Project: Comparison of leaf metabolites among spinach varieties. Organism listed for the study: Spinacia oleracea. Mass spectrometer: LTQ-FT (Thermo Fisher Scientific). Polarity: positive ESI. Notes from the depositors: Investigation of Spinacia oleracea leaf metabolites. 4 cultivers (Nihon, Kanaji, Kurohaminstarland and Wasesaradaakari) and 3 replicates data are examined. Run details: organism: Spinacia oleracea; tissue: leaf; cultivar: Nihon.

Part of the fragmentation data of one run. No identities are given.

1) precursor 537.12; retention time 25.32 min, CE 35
{"mzs": [361.09], "intensities": [100]}

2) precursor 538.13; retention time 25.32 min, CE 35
{"mzs": [362.16, 361.16], "intensities": [100, 58]}

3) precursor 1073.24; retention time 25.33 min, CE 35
{"mzs": [1055.22, 804.64, 423.12], "intensities": [100, 13, 11]}

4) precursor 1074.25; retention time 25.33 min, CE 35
{"mzs": [1042.48, 893.44, 732.42, 549.44, 341.02], "intensities": [37, 100, 41, 50, 19]}

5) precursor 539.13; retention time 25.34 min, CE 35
{"mzs": [363.10, 362.18, 361.13], "intensities": [100, 83, 59]}

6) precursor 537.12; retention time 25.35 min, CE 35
{"mzs": [361.11], "intensities": [100]}

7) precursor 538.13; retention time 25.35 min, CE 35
{"mzs": [362.09, 361.08], "intensities": [88, 100]}

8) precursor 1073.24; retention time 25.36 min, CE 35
{"mzs": [910.32], "intensities": [100]}

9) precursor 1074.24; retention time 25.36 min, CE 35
{"mzs": [1023.85, 948.95, 912.42, 819.38, 717.47, 555.24, 350.39], "intensities": [9, 100, 39, 42, 40, 57, 32]}

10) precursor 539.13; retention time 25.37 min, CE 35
{"mzs": [363.14, 362.16, 361.15], "intensities": [100, 53, 50]}

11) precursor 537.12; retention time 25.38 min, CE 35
{"mzs": [361.12], "intensities": [100]}

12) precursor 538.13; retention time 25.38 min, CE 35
{"mzs": [362.10, 361.13], "intensities": [57, 100]}

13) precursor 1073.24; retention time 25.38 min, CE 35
{"mzs": [1056.40, 1016.22, 903.39, 707.46, 686.12], "intensities": [40, 78, 100, 36, 78]}

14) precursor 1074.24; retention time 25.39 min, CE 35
{"mzs": [898.37, 882.69, 670.21, 660.29, 542.34], "intensities": [100, 31, 70, 44, 77]}

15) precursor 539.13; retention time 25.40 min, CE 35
{"mzs": [363.17, 362.10, 361.10], "intensities": [100, 85, 60]}

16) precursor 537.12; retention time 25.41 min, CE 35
{"mzs": [361.14], "intensities": [100]}

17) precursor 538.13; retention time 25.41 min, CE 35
{"mzs": [362.12, 361.13], "intensities": [100, 74]}

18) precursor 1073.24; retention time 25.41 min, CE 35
{"mzs": [985.38, 972.62, 959.56, 911.67, 804.06, 555.17], "intensities": [50, 97, 58, 37, 100, 42]}

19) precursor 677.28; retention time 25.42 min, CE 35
{"mzs": [664.64, 659.21, 645.26, 627.23, 585.42, 574.06, 559.81, 520.31, 475.25, 257.22], "intensities": [17, 57, 100, 19, 21, 33, 17, 42, 17, 21]}

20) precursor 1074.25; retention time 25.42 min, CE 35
{"mzs": [1042.31, 1012.87, 840.64, 626.57], "intensities": [33, 86, 100, 29]}

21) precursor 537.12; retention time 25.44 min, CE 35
{"mzs": [361.12], "intensities": [100]}

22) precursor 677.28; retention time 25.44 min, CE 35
{"mzs": [659.08, 650.65, 647.58, 645.31, 627.08, 601.49, 559.52, 557.71, 520.41, 501.19], "intensities": [100, 29, 30, 88, 78, 57, 29, 37, 37, 34]}

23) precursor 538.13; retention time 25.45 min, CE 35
{"mzs": [362.12, 361.12], "intensities": [100, 59]}

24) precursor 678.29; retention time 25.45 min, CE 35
{"mzs": [661.07, 660.19, 655.95, 650.51, 646.30, 573.71, 565.86, 560.19, 351.27, 336.32], "intensities": [8, 100, 8, 7, 6, 12, 8, 16, 7, 7]}

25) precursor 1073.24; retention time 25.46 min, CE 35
{"mzs": [1055.20, 931.11, 897.28, 866.36, 731.81, 719.13, 429.52], "intensities": [100, 86, 32, 53, 30, 22, 30]}

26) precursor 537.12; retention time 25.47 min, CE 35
{"mzs": [361.11], "intensities": [100]}

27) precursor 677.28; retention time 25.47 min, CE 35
{"mzs": [664.52, 659.35, 656.57, 649.32, 645.25, 611.26, 587.22, 522.26, 520.21, 429.26], "intensities": [13, 100, 39, 18, 80, 19, 23, 21, 30, 15]}

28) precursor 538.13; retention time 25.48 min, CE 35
{"mzs": [362.12, 361.12], "intensities": [100, 83]}

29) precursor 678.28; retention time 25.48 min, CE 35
{"mzs": [667.88, 660.23, 646.24, 642.39, 631.88, 628.08, 604.94, 597.15, 578.39, 573.55], "intensities": [14, 100, 47, 29, 12, 22, 16, 20, 13, 12]}

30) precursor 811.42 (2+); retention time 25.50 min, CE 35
{"mzs": [1222.53, 1165.53, 793.66, 788.46, 737.52, 736.81, 722.97, 680.83, 680.20, 666.46], "intensities": [8, 14, 10, 18, 21, 100, 19, 13, 49, 14]}

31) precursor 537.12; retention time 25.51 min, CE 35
{"mzs": [361.08], "intensities": [100]}

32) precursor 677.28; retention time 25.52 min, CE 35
{"mzs": [665.78, 664.55, 659.71, 659.06, 652.72, 645.29, 641.27, 627.23, 572.81, 522.15], "intensities": [10, 18, 18, 47, 9, 100, 15, 56, 12, 11]}

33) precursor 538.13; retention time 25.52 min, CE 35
{"mzs": [362.12, 361.19], "intensities": [25, 100]}

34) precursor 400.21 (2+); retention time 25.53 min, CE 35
{"mzs": [662.27, 644.28, 592.25, 447.16, 391.18, 377.34, 325.16, 296.69, 208.11, 180.20], "intensities": [28, 30, 100, 47, 38, 42, 33, 57, 32, 56]}

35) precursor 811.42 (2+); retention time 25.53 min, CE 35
{"mzs": [1165.48, 1164.49, 793.63, 788.67, 737.42, 736.72, 723.01, 680.97, 680.20, 666.24], "intensities": [19, 11, 10, 18, 39, 100, 15, 15, 53, 16]}

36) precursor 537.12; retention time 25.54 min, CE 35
{"mzs": [361.13], "intensities": [100]}

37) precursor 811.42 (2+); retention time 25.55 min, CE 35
{"mzs": [1222.54, 1165.47, 1164.45, 1066.40, 793.65, 788.42, 736.86, 722.74, 680.32, 666.16], "intensities": [6, 14, 7, 6, 10, 15, 100, 11, 54, 10]}

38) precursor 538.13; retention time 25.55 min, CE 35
{"mzs": [362.10, 361.09], "intensities": [100, 75]}

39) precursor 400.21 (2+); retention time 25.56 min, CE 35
{"mzs": [662.32, 644.41, 592.29, 447.22, 391.19, 377.34, 325.12, 296.79, 208.13, 180.19], "intensities": [33, 26, 100, 49, 29, 25, 28, 77, 38, 56]}

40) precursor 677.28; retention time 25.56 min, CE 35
{"mzs": [659.29, 645.21, 644.52, 641.17, 636.93, 627.13, 609.33, 601.68, 559.46, 520.01], "intensities": [53, 100, 6, 14, 8, 49, 13, 6, 6, 11]}

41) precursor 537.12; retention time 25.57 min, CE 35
{"mzs": [361.16], "intensities": [100]}

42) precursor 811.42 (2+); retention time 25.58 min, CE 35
{"mzs": [1222.50, 1165.52, 793.61, 788.53, 737.39, 736.79, 722.71, 680.45, 679.81, 666.18], "intensities": [9, 18, 11, 24, 26, 100, 13, 52, 13, 17]}

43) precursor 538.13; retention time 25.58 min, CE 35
{"mzs": [362.07, 361.08], "intensities": [77, 100]}

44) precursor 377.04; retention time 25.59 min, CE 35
{"mzs": [308.95, 307.99], "intensities": [100, 30]}

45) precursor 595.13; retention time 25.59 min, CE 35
{"mzs": [551.09, 347.09], "intensities": [4, 100]}

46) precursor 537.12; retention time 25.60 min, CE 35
{"mzs": [361.11], "intensities": [100]}

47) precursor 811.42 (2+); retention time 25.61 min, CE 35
{"mzs": [1165.56, 1164.63, 793.51, 788.23, 737.46, 736.76, 722.89, 680.97, 680.24, 666.47], "intensities": [20, 11, 10, 19, 31, 100, 19, 19, 62, 17]}

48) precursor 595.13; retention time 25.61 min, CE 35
{"mzs": [551.11, 347.12], "intensities": [3, 100]}

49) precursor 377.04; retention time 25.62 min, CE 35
{"mzs": [309.01, 307.93], "intensities": [100, 33]}

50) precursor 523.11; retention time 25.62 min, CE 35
{"mzs": [361.16, 347.07], "intensities": [3, 100]}

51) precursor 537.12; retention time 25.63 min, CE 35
{"mzs": [361.12], "intensities": [100]}

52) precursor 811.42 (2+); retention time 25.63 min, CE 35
{"mzs": [1222.50, 1165.56, 1164.64, 793.68, 788.47, 737.55, 736.82, 722.74, 680.36, 666.16], "intensities": [9, 16, 9, 10, 19, 23, 100, 10, 61, 11]}

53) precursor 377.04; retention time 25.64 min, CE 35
{"mzs": [308.99, 308.01], "intensities": [100, 30]}

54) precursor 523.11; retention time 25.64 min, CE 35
{"mzs": [361.16, 347.10], "intensities": [2, 100]}

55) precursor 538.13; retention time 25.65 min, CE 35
{"mzs": [362.12, 361.09], "intensities": [81, 100]}

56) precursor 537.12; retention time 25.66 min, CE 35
{"mzs": [361.18], "intensities": [100]}

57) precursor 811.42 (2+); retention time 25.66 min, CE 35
{"mzs": [1165.54, 1164.51, 793.52, 789.03, 788.26, 737.45, 736.77, 722.71, 680.36, 666.22], "intensities": [19, 9, 9, 8, 14, 32, 100, 13, 65, 15]}

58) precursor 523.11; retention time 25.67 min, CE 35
{"mzs": [347.10], "intensities": [100]}

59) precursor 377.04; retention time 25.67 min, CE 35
{"mzs": [308.98, 307.99], "intensities": [100, 27]}

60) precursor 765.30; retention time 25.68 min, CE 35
{"mzs": [747.07, 733.19, 729.17, 715.17, 705.25, 697.18, 608.14, 594.01, 576.07, 550.15], "intensities": [15, 71, 38, 11, 7, 9, 100, 5, 31, 12]}

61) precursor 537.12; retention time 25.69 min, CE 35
{"mzs": [361.09], "intensities": [100]}

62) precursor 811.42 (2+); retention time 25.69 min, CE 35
{"mzs": [1165.52, 1066.44, 793.66, 788.49, 737.48, 736.75, 722.76, 680.96, 680.20, 666.45], "intensities": [19, 10, 12, 20, 33, 100, 15, 15, 56, 16]}

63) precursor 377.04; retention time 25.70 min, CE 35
{"mzs": [308.96, 307.92], "intensities": [100, 30]}

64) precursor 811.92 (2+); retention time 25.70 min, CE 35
{"mzs": [1166.57, 1165.49, 788.99, 737.47, 736.60, 728.54, 723.31, 680.84, 680.13, 666.90], "intensities": [14, 13, 22, 100, 35, 9, 16, 46, 20, 12]}

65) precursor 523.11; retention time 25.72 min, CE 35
{"mzs": [347.08], "intensities": [100]}

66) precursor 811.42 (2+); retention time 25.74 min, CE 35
{"mzs": [1222.57, 1165.49, 1164.50, 788.44, 737.06, 736.42, 722.88, 680.44, 679.77, 666.16], "intensities": [10, 21, 9, 25, 100, 30, 17, 52, 11, 14]}

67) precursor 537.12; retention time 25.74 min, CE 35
{"mzs": [361.13, 347.06], "intensities": [100, 12]}

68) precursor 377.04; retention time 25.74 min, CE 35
{"mzs": [309.02, 307.99], "intensities": [100, 30]}

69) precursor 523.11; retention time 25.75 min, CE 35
{"mzs": [347.05], "intensities": [100]}

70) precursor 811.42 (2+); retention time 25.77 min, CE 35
{"mzs": [1222.61, 1165.51, 794.08, 788.55, 737.51, 736.74, 722.97, 680.97, 680.27, 666.46], "intensities": [10, 18, 8, 22, 30, 100, 18, 15, 44, 14]}

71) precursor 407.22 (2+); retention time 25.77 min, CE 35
{"mzs": [676.39, 593.23, 592.20, 447.24, 398.44, 384.37, 332.32, 296.86, 222.13, 194.21], "intensities": [9, 38, 100, 18, 15, 8, 6, 37, 17, 32]}

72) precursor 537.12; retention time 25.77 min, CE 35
{"mzs": [361.10, 347.14], "intensities": [100, 28]}

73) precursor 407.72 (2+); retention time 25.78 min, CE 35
{"mzs": [676.24, 658.41, 593.25, 592.23, 447.26, 398.30, 332.32, 296.85, 222.15, 194.19], "intensities": [8, 5, 33, 100, 11, 15, 9, 33, 16, 33]}

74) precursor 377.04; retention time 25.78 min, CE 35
{"mzs": [308.97, 308.07], "intensities": [100, 41]}

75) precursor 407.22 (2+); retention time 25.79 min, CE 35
{"mzs": [676.27, 593.34, 592.22, 447.20, 398.36, 384.49, 332.29, 296.86, 222.05, 194.13], "intensities": [7, 28, 100, 13, 14, 6, 7, 38, 20, 29]}

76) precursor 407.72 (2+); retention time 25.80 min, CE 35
{"mzs": [676.29, 593.29, 592.27, 447.33, 398.37, 319.14, 297.34, 296.65, 222.11, 194.22], "intensities": [8, 34, 100, 15, 16, 6, 9, 27, 18, 36]}

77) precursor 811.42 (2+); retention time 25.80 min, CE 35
{"mzs": [1165.56, 1164.66, 1066.50, 788.47, 737.53, 736.79, 722.92, 680.56, 679.93, 666.17], "intensities": [16, 11, 9, 21, 27, 100, 19, 50, 15, 10]}

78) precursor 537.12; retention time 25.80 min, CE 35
{"mzs": [361.09, 347.11], "intensities": [100, 47]}

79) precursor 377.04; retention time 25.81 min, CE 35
{"mzs": [308.99, 308.00], "intensities": [100, 32]}

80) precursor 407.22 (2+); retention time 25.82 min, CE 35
{"mzs": [593.29, 592.24, 447.23, 398.45, 384.35, 332.31, 319.24, 296.87, 222.09, 194.19], "intensities": [27, 100, 15, 17, 7, 10, 7, 29, 13, 33]}

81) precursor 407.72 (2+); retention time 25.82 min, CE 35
{"mzs": [676.28, 593.24, 592.23, 447.22, 398.20, 384.37, 332.27, 296.88, 222.13, 194.17], "intensities": [10, 30, 100, 13, 10, 9, 6, 45, 17, 34]}

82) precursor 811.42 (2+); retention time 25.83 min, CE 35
{"mzs": [1222.63, 1165.54, 793.67, 788.44, 737.54, 736.72, 722.97, 680.90, 680.20, 666.54], "intensities": [11, 25, 12, 24, 49, 100, 26, 20, 54, 11]}

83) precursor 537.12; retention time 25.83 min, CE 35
{"mzs": [361.11, 347.10], "intensities": [100, 48]}

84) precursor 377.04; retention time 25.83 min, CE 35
{"mzs": [308.97, 308.00], "intensities": [100, 34]}

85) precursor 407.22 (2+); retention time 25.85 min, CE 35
{"mzs": [676.35, 593.34, 592.23, 447.28, 398.19, 384.42, 319.21, 296.82, 222.08, 194.17], "intensities": [6, 33, 100, 12, 11, 9, 7, 34, 20, 33]}

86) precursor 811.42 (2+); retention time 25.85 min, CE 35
{"mzs": [1165.49, 1164.41, 793.53, 788.29, 737.47, 736.75, 722.68, 680.95, 680.16, 666.39], "intensities": [17, 10, 12, 15, 29, 100, 10, 18, 50, 18]}

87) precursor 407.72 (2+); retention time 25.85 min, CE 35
{"mzs": [676.31, 658.39, 593.33, 592.26, 447.12, 398.36, 319.15, 296.83, 222.19, 194.19], "intensities": [8, 5, 32, 100, 11, 13, 8, 36, 15, 29]}

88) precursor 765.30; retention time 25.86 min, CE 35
{"mzs": [747.11, 733.27, 732.64, 729.15, 715.15, 705.15, 697.15, 608.10, 576.15, 550.14], "intensities": [10, 100, 8, 13, 18, 14, 12, 71, 49, 23]}

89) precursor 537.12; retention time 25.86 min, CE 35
{"mzs": [361.09, 347.07], "intensities": [100, 45]}

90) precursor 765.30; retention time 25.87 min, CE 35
{"mzs": [747.10, 733.11, 729.20, 715.15, 705.25, 697.24, 689.18, 608.12, 576.23, 550.10], "intensities": [12, 100, 12, 21, 9, 8, 8, 65, 44, 21]}

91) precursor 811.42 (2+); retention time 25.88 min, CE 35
{"mzs": [1222.49, 1165.54, 793.62, 788.29, 737.99, 736.93, 722.71, 681.05, 680.21, 666.23], "intensities": [7, 16, 13, 17, 7, 100, 9, 13, 49, 14]}

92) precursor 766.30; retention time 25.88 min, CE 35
{"mzs": [734.17, 733.22, 716.10, 715.07, 609.18, 608.12, 577.24, 576.16, 551.16, 550.19], "intensities": [100, 89, 22, 13, 46, 69, 35, 41, 15, 22]}

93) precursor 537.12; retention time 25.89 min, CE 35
{"mzs": [361.10, 347.08], "intensities": [100, 27]}

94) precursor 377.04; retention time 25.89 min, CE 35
{"mzs": [308.97, 308.10], "intensities": [100, 42]}

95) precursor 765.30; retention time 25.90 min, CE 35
{"mzs": [747.18, 733.24, 729.10, 715.09, 705.23, 697.14, 689.29, 608.12, 576.16, 550.14], "intensities": [8, 100, 10, 17, 10, 7, 8, 59, 37, 20]}

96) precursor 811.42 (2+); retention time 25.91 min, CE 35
{"mzs": [1165.59, 1066.53, 793.70, 788.41, 736.91, 723.55, 722.82, 680.47, 679.77, 666.27], "intensities": [17, 8, 9, 17, 100, 8, 10, 53, 12, 16]}

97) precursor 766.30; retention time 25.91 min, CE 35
{"mzs": [734.13, 733.15, 716.13, 706.14, 609.13, 608.11, 577.13, 576.11, 551.29, 550.19], "intensities": [100, 43, 17, 11, 53, 34, 37, 23, 21, 12]}

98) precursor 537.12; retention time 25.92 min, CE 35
{"mzs": [361.14, 347.08], "intensities": [100, 15]}

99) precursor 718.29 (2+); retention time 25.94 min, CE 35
{"mzs": [1303.42, 1127.24, 995.36, 849.35, 652.10, 586.25, 579.20, 564.18, 513.27, 498.13], "intensities": [68, 20, 16, 47, 91, 35, 35, 100, 23, 17]}

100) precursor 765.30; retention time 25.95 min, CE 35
{"mzs": [747.17, 733.24, 729.10, 715.14, 705.20, 697.14, 689.23, 608.07, 576.22, 550.11], "intensities": [11, 100, 13, 18, 10, 9, 6, 72, 49, 23]}
